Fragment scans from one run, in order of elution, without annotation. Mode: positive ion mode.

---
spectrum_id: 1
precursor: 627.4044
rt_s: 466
mz_values: [627.4030, 175.1369, 117.0960, 419.2276, 598.4019, 477.2645, 535.3095, 361.1850, 103.0434, 593.3521]
intensity_values: [100, 3, 3, 2, 2, 2, 2, 1, 1, 1]

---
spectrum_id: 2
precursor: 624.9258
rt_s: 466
mz_values: [622.0318, 117.0956, 175.1364, 598.3998, 419.2298, 593.3470, 621.4218, 535.3137, 389.2547, 598.9037]
intensity_values: [100, 68, 49, 41, 31, 28, 27, 27, 27, 26]

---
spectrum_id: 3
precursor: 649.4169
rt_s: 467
mz_values: [649.4158, 117.0954, 463.2513, 347.1685, 175.1360, 620.4125, 405.2127, 637.3811, 613.4116, 103.0462]
intensity_values: [100, 3, 3, 3, 3, 2, 2, 2, 2, 2]

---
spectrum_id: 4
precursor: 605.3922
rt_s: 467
mz_values: [605.3896, 165.0948, 117.0965, 175.1371, 549.3285, 576.8934, 576.3830, 87.0499, 233.1783, 433.2445]
intensity_values: [100, 5, 4, 3, 2, 2, 2, 2, 2, 2]

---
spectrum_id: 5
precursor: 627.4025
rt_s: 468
mz_values: [627.4024, 117.0954, 598.4028, 175.1370, 419.2270, 361.1887, 477.2668, 103.0440, 233.1791, 593.3518]
intensity_values: [100, 4, 3, 3, 2, 2, 2, 2, 2, 2]

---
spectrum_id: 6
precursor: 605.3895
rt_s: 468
mz_values: [605.3890, 165.0945, 117.0967, 175.1374, 576.3902, 576.8862, 375.1997, 103.0435, 433.2426, 313.2026]
intensity_values: [100, 4, 3, 3, 3, 3, 2, 2, 2, 2]

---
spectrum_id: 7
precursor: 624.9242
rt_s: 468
mz_values: [622.0287, 117.0956, 477.2713, 175.1371, 621.4178, 103.0446, 593.3496, 535.3140, 598.3975, 233.1786]
intensity_values: [100, 64, 55, 50, 50, 38, 33, 31, 28, 26]

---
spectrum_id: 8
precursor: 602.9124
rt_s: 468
mz_values: [117.0958, 576.3931, 175.1363, 103.0454, 433.2422, 375.2006, 549.3265, 157.1276, 317.1584, 233.1783]
intensity_values: [100, 91, 87, 69, 67, 57, 51, 49, 47, 43]

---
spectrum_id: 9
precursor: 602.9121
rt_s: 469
mz_values: [117.0962, 576.3857, 375.2018, 175.1348, 233.1756, 549.3250, 599.4011, 576.8892, 491.2863, 313.2018]
intensity_values: [100, 82, 78, 66, 64, 62, 60, 43, 40, 38]

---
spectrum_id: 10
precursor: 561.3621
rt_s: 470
mz_values: [561.3615, 525.3522, 525.8538, 558.3568, 131.0758, 558.0231, 559.3691, 526.3541, 558.6904, 447.2957]
intensity_values: [100, 31, 21, 18, 16, 9, 7, 7, 7, 3]

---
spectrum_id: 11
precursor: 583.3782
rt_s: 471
mz_values: [583.3768, 554.8747, 554.3796, 117.0966, 175.1376, 313.2005, 447.2571, 339.2961, 157.1268, 145.0891]
intensity_values: [100, 4, 4, 3, 2, 2, 2, 2, 2, 1]

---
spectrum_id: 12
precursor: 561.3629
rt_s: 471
mz_values: [561.3636, 525.3520, 525.8557, 558.0258, 558.3599, 558.6905, 526.3534, 559.3573, 117.0956, 131.0762]
intensity_values: [100, 48, 30, 22, 19, 15, 12, 12, 9, 8]

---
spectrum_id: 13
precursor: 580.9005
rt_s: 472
mz_values: [554.3786, 117.0950, 145.0911, 389.2161, 554.8795, 505.3011, 117.0598, 175.1364, 447.2955, 579.3542]
intensity_values: [100, 81, 65, 58, 56, 43, 37, 37, 27, 25]

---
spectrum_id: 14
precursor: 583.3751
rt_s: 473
mz_values: [583.3759, 554.3740, 554.8752, 145.0902, 389.2155, 175.1373, 447.2572, 563.3430, 117.0595, 339.2918]
intensity_values: [100, 4, 3, 2, 2, 2, 2, 2, 1, 1]

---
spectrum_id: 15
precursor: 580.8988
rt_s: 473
mz_values: [117.0959, 554.8784, 554.3746, 175.1371, 505.2954, 447.2940, 447.2559, 117.0609, 389.2167, 339.2925]
intensity_values: [100, 99, 75, 65, 53, 52, 49, 48, 44, 40]

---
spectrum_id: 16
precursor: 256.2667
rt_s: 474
mz_values: [256.2677, 102.0956, 116.1100]
intensity_values: [100, 18, 4]

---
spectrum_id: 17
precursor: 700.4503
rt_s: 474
mz_values: [700.4493, 117.0963, 175.1375, 233.1794, 103.0454, 131.0748, 389.2547, 664.4503, 115.0818, 157.1277]
intensity_values: [100, 7, 4, 3, 3, 3, 2, 2, 2, 2]

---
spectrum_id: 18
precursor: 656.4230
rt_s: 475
mz_values: [656.4225, 620.4089, 131.0751, 620.9161, 175.1383, 117.0945, 103.0802, 621.4121, 233.1784, 313.2006]
intensity_values: [100, 10, 10, 6, 3, 3, 3, 3, 2, 2]

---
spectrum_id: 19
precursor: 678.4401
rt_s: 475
mz_values: [678.4362, 117.0955, 175.1356, 131.0766, 642.4306, 642.9247, 115.0805, 233.1750, 371.2418, 643.4288]
intensity_values: [100, 7, 6, 5, 4, 3, 3, 2, 2, 2]

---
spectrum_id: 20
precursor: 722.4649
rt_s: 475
mz_values: [722.4630, 117.0947, 175.1377, 667.3910, 133.0900, 447.2992, 233.1791, 377.1805, 186.1281, 551.3015]
intensity_values: [100, 7, 4, 3, 3, 3, 2, 2, 2, 2]

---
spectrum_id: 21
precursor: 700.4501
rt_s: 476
mz_values: [700.4494, 117.0963, 175.1375, 233.1780, 681.4079, 99.0863, 186.1290, 389.2546, 157.1090, 157.1232]
intensity_values: [100, 6, 4, 3, 3, 3, 2, 2, 2, 2]

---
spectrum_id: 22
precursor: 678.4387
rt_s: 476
mz_values: [678.4364, 117.0967, 175.1371, 389.2523, 521.2944, 405.2097, 233.1761, 637.3777, 649.9342, 313.2041]
intensity_values: [100, 5, 4, 3, 2, 2, 2, 2, 2, 2]

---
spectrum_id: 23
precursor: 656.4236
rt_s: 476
mz_values: [656.4241, 117.0971, 175.1369, 620.4134, 627.4226, 233.1798, 651.4025, 419.2251, 627.9235, 477.2651]
intensity_values: [100, 5, 5, 2, 2, 2, 2, 2, 2, 2]

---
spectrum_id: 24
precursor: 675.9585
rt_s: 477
mz_values: [117.0954, 175.1364, 186.1274, 233.1779, 672.4532, 521.2942, 115.0815, 389.2546, 157.1251, 649.4380]
intensity_values: [100, 61, 30, 30, 28, 27, 26, 23, 23, 23]

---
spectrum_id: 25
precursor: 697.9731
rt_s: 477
mz_values: [694.4608, 117.0959, 175.1368, 694.9612, 233.1779, 186.1300, 623.3632, 115.0811, 99.0853, 157.1115]
intensity_values: [100, 83, 62, 39, 33, 31, 29, 28, 27, 25]

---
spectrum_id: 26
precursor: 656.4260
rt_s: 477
mz_values: [656.4236, 175.1372, 117.0963, 419.2270, 627.4237, 313.2000, 233.1770, 157.1274, 103.0451, 186.1285]
intensity_values: [100, 4, 4, 2, 2, 2, 2, 2, 2, 2]

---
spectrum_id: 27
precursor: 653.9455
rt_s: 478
mz_values: [117.0957, 175.1366, 233.1792, 157.1273, 103.0448, 627.4219, 361.1877, 651.4070, 535.3085, 99.0841]
intensity_values: [100, 72, 33, 33, 33, 32, 28, 28, 27, 26]

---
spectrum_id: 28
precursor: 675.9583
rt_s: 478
mz_values: [117.0952, 175.1366, 521.2922, 672.4562, 389.2538, 103.0445, 233.1796, 649.4384, 579.3378, 99.0852]
intensity_values: [100, 68, 37, 36, 36, 36, 35, 29, 28, 28]

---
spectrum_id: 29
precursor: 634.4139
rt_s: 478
mz_values: [634.4106, 117.0958, 175.1360, 605.4067, 103.0450, 598.9027, 491.2853, 108.0905, 389.2510, 233.1789]
intensity_values: [100, 5, 3, 2, 2, 2, 2, 2, 2, 2]

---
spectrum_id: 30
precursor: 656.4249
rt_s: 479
mz_values: [656.4246, 117.0959, 175.1376, 419.2279, 535.3082, 477.2697, 361.1859, 651.3958, 627.4216, 593.3510]
intensity_values: [100, 5, 3, 3, 2, 2, 2, 2, 2, 2]

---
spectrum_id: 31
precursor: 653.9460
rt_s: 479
mz_values: [117.0960, 175.1370, 651.3964, 627.4187, 477.2720, 361.1857, 419.2270, 103.0450, 233.1792, 535.3099]
intensity_values: [100, 71, 57, 36, 35, 34, 31, 29, 29, 25]

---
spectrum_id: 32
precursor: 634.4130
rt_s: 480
mz_values: [634.4113, 117.0959, 175.1378, 433.2430, 605.4103, 549.3283, 186.1283, 607.3687, 233.1776, 491.2874]
intensity_values: [100, 4, 2, 2, 2, 2, 2, 2, 2, 2]

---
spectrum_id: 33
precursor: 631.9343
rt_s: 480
mz_values: [175.1371, 117.0954, 433.2469, 375.2020, 115.0809, 605.9120, 103.0426, 233.1784, 605.4019, 549.3237]
intensity_values: [100, 96, 79, 65, 60, 59, 55, 54, 48, 46]

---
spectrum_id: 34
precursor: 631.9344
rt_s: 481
mz_values: [117.0958, 175.1372, 375.2018, 605.4120, 433.2422, 607.3693, 491.2842, 605.9150, 389.2536, 157.1266]
intensity_values: [100, 95, 85, 80, 67, 67, 54, 52, 49, 44]

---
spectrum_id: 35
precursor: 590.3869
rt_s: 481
mz_values: [590.3847, 554.3751, 554.8774, 555.3759, 131.0743, 117.0960, 175.1382, 411.3653, 447.2933, 403.2363]
intensity_values: [100, 43, 22, 11, 10, 7, 6, 4, 3, 3]

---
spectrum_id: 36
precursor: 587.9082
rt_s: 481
mz_values: [554.3734, 554.8793, 117.0951, 555.3789, 175.1384, 411.3586, 133.0907, 563.3781, 131.0749, 247.1576]
intensity_values: [100, 46, 24, 16, 12, 10, 8, 8, 8, 8]

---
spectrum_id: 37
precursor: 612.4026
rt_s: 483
mz_values: [612.3987, 117.0936, 583.3895, 175.1384, 583.8989, 389.2148, 233.1782, 447.2519, 389.2562, 117.0581]
intensity_values: [100, 5, 4, 3, 3, 2, 2, 2, 2, 2]

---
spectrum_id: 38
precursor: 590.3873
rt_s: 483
mz_values: [590.3875, 554.3749, 554.8771, 555.3766, 131.0736, 175.1356, 555.8699, 389.2499, 103.0813, 233.1786]
intensity_values: [100, 35, 26, 11, 7, 7, 5, 5, 5, 4]

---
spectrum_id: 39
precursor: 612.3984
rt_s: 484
mz_values: [612.3980, 117.0958, 583.3943, 175.1378, 583.8942, 389.2533, 447.2581, 389.2164, 563.3429, 505.3030]
intensity_values: [100, 5, 3, 3, 2, 2, 2, 2, 2, 2]

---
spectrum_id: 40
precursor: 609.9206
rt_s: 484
mz_values: [583.3940, 175.1372, 583.8931, 117.0963, 389.2164, 447.2609, 117.0594, 563.3488, 505.3002, 607.0573]
intensity_values: [100, 82, 59, 58, 50, 39, 37, 37, 31, 30]

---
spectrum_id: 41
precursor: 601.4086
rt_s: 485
mz_values: [337.2084, 319.1973, 505.2949, 325.2135, 389.2164, 338.2092, 447.2546, 598.3742, 117.0970, 563.3516]
intensity_values: [100, 20, 18, 16, 16, 15, 14, 14, 13, 13]

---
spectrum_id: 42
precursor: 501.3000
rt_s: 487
mz_values: [499.3421, 501.3007, 498.3665]
intensity_values: [100, 27, 4]

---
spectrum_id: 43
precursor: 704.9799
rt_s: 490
mz_values: [175.1374, 117.0965, 389.2569, 233.1772, 103.0446, 157.1093, 347.1687, 637.3763, 701.4688, 521.2957]
intensity_values: [100, 79, 39, 37, 36, 30, 29, 28, 27, 27]

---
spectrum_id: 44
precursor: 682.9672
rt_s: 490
mz_values: [175.1376, 117.0952, 233.1788, 656.4434, 651.3912, 419.2303, 103.0451, 593.3464, 535.3094, 115.0804]
intensity_values: [100, 93, 85, 54, 54, 47, 45, 44, 41, 41]

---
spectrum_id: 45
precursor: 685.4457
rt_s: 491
mz_values: [685.4453, 117.0953, 175.1371, 419.2272, 535.3084, 477.2666, 233.1784, 651.3934, 389.2520, 103.0442]
intensity_values: [100, 4, 4, 3, 3, 3, 3, 3, 2, 2]

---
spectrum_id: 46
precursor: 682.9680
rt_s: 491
mz_values: [117.0961, 175.1376, 157.1252, 651.3912, 679.4506, 535.3050, 103.0443, 447.2925, 233.1808, 361.1870]
intensity_values: [100, 91, 43, 42, 42, 40, 39, 39, 37, 34]

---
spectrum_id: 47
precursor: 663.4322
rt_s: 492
mz_values: [663.4310, 117.0959, 175.1377, 607.3665, 433.2435, 375.2001, 389.2532, 549.3263, 103.0434, 186.1290]
intensity_values: [100, 5, 4, 3, 3, 3, 2, 2, 2, 2]

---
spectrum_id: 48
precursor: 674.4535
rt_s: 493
mz_values: [671.4233, 175.1377, 117.0963, 419.2271, 477.2692, 361.1837, 651.3928, 670.9219, 671.9223, 535.3091]
intensity_values: [100, 93, 90, 72, 66, 65, 59, 56, 50, 45]

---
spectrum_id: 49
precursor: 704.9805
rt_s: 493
mz_values: [701.4727, 701.9711, 117.0962, 131.0753, 103.0439, 175.1355, 463.2546, 99.0870, 157.1262, 423.3245]
intensity_values: [100, 61, 49, 28, 21, 18, 18, 16, 16, 15]

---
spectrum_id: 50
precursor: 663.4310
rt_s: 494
mz_values: [663.4324, 117.0954, 103.0440, 175.1368, 433.2466, 549.3209, 491.2854, 375.2006, 389.2543, 634.4308]
intensity_values: [100, 5, 4, 4, 3, 3, 3, 3, 2, 2]

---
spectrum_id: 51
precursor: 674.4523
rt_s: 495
mz_values: [117.0964, 671.4222, 670.9308, 131.0766, 535.3140, 671.9326, 233.1771, 389.2519, 672.4171, 115.0803]
intensity_values: [100, 91, 52, 44, 41, 41, 40, 36, 33, 32]

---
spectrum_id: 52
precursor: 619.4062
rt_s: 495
mz_values: [619.4066, 583.3960, 583.8976, 584.4034, 131.0748, 175.1373, 117.0958, 617.3918, 403.2318, 584.8941]
intensity_values: [100, 38, 37, 16, 13, 10, 7, 6, 5, 5]

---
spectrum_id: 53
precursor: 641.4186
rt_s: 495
mz_values: [641.4171, 175.1368, 612.4160, 117.0963, 612.9216, 447.2547, 313.2028, 505.3062, 233.1802, 331.1728]
intensity_values: [100, 4, 4, 4, 3, 3, 3, 2, 2, 2]

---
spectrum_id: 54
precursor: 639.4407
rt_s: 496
mz_values: [117.0961, 115.0801, 612.9225, 175.1380, 505.2973, 612.4195, 389.2131, 582.0492, 447.2603, 581.7199]
intensity_values: [100, 66, 62, 61, 56, 52, 50, 40, 35, 34]

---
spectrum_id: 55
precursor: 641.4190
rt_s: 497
mz_values: [641.4169, 117.0957, 612.4164, 389.2519, 621.3904, 175.1376, 612.9214, 447.2588, 389.2152, 505.2984]
intensity_values: [100, 4, 4, 3, 3, 2, 2, 2, 2, 2]

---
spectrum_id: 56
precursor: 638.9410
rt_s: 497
mz_values: [117.0961, 612.4142, 175.1362, 389.2536, 117.0602, 612.9172, 505.3014, 635.4014, 447.2549, 621.3732]
intensity_values: [100, 85, 53, 51, 47, 41, 35, 35, 29, 27]

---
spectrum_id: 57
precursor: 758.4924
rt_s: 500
mz_values: [758.4916, 117.0959, 175.1365, 233.1781, 623.3608, 389.2535, 447.2934, 186.1288, 681.4062, 99.0848]
intensity_values: [100, 7, 5, 4, 3, 3, 3, 3, 3, 3]

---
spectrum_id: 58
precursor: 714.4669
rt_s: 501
mz_values: [714.4662, 117.0963, 175.1369, 389.2524, 651.3926, 709.4381, 477.2676, 419.2281, 535.3125, 361.1893]
intensity_values: [100, 6, 5, 4, 3, 3, 3, 3, 2, 2]

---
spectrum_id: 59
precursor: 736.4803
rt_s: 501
mz_values: [736.4780, 117.0959, 175.1374, 389.2536, 695.4218, 157.1256, 157.1083, 447.2968, 186.1282, 637.3806]
intensity_values: [100, 8, 6, 5, 4, 3, 3, 3, 3, 3]

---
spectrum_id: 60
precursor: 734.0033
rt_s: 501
mz_values: [117.0959, 175.1374, 389.2548, 186.1276, 233.1780, 637.3776, 730.4955, 157.1272, 447.2939, 103.0452]
intensity_values: [100, 55, 36, 33, 32, 32, 31, 31, 28, 28]

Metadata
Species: Mus musculus
MS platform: impact
Treatment: uninfected control
Time: day 14 post-infection
Extract: 50% methanol
Health: healthy
Infection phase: post
Latitude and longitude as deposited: 32.84 N, 117.26 W
Material: feces
Method: LC-MS C18 positive ESI, maXis Impact
MassIVE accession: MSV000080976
